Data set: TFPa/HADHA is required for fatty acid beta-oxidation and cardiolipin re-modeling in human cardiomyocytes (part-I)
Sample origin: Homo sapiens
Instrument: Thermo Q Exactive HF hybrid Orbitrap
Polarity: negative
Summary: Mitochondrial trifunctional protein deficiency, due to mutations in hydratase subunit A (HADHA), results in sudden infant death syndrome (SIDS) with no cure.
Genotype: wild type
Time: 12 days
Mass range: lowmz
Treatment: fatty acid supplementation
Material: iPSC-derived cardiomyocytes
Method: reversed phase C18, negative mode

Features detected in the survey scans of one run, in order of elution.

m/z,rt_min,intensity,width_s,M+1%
164.046,5.80,2.0e5,10,-
202.987,5.80,1.6e5,7,-
792.556,5.81,8.9e5,4,51
635.537,5.81,3.2e5,5,41
830.629,5.81,3.2e5,6,57
782.533,5.81,3.1e5,3,49
152.635,5.81,2.8e5,4,-
149.132,5.81,2.4e5,4,-
768.519,5.81,2.0e5,4,49
651.532,5.81,1.8e5,4,-
136.891,5.81,1.5e5,5,-
152.639,5.81,1.4e5,4,-
149.135,5.81,1.3e5,3,-
133.040,5.81,1.2e5,7,-
212.093,5.82,2.5e5,6,-
607.543,5.82,1.7e5,3,-
379.269,5.82,1.4e5,3,-
131.035,5.82,1.2e5,2,-
212.017,5.83,8.2e5,9,-
800.455,5.83,1.7e5,6,-
156.980,5.83,1.4e5,5,-
601.517,5.84,3.3e5,4,42
175.132,5.84,2.5e5,5,-
730.540,5.84,1.4e5,2,-
538.521,5.84,1.4e5,4,-
690.536,5.84,1.3e5,3,-
212.127,5.85,3.2e5,5,-
394.263,5.86,6.1e5,5,22
850.470,5.86,5.5e5,5,63
139.006,5.86,4.4e5,5,-
116.927,5.86,4.1e5,7,-
311.169,5.86,1.9e5,6,-
935.596,5.86,1.9e5,3,34
738.546,5.86,1.4e5,4,-
187.642,5.87,7.7e5,4,-
832.549,5.87,7.3e5,5,54
187.887,5.87,7.1e5,3,-
325.184,5.87,4.3e5,4,-
676.529,5.87,4.2e5,4,-
187.892,5.87,4.0e5,3,-
367.244,5.87,3.8e5,11,-
818.533,5.87,3.2e5,4,24
1082.821,5.87,2.8e5,2,-
101.932,5.87,2.6e5,11,-
592.531,5.87,2.5e5,2,-
813.541,5.87,2.3e5,4,31
339.200,5.87,1.7e5,5,-
578.516,5.87,1.3e5,2,-
141.000,5.88,5.9e5,24,-
304.248,5.88,2.1e5,12,-
473.282,5.88,1.6e5,3,-
159.975,5.89,3.2e5,11,-
255.073,5.89,1.4e5,5,-
134.894,5.90,5.3e5,8,-
882.624,5.90,2.4e5,4,-
269.212,5.90,1.2e5,7,-
896.640,5.91,8.2e5,5,61
870.624,5.92,4.1e5,4,54
856.608,5.92,1.2e5,3,-
803.629,5.93,5.1e5,4,60
612.532,5.93,4.0e5,4,40
709.520,5.93,1.9e5,3,44
208.353,5.93,1.5e5,8,-
611.566,5.93,1.4e5,4,-
239.095,5.93,1.3e5,3,-
883.627,5.93,1.2e5,4,-
838.562,5.93,1.2e5,5,-
703.548,5.94,5.7e5,4,23
585.513,5.94,3.0e5,3,38
808.550,5.94,1.7e5,5,47
830.631,5.94,1.5e5,4,-
844.664,5.94,1.4e5,4,-
902.612,5.94,1.5e5,4,-
369.241,5.95,1.5e5,9,-
212.056,5.96,2.5e5,13,-
888.597,5.96,2.1e5,4,56
212.928,5.96,1.7e5,3,-
212.097,5.96,1.7e5,3,-
211.226,5.96,1.6e5,4,-
112.984,5.96,1.5e5,7,-
133.040,5.97,1.2e5,8,-
212.093,5.97,2.7e5,17,-
563.399,5.97,1.5e5,5,-
212.052,5.98,1.3e5,4,-
855.664,5.99,5.7e5,4,53
778.575,5.99,4.4e5,4,63
764.560,6.00,4.2e5,4,60
754.568,6.00,2.9e5,5,13
854.629,6.00,2.8e5,3,-
134.894,6.00,1.7e5,2,-
341.128,6.00,1.6e5,7,-
297.243,6.00,1.3e5,3,-
843.661,6.00,4.3e5,5,54
465.326,6.00,1.6e5,3,-
171.102,6.00,1.6e5,30,-
253.217,6.00,1.5e5,3,-
876.575,6.00,1.3e5,2,-
417.322,6.00,1.3e5,9,-
605.447,6.00,1.2e5,3,-
620.464,6.00,1.2e5,6,-
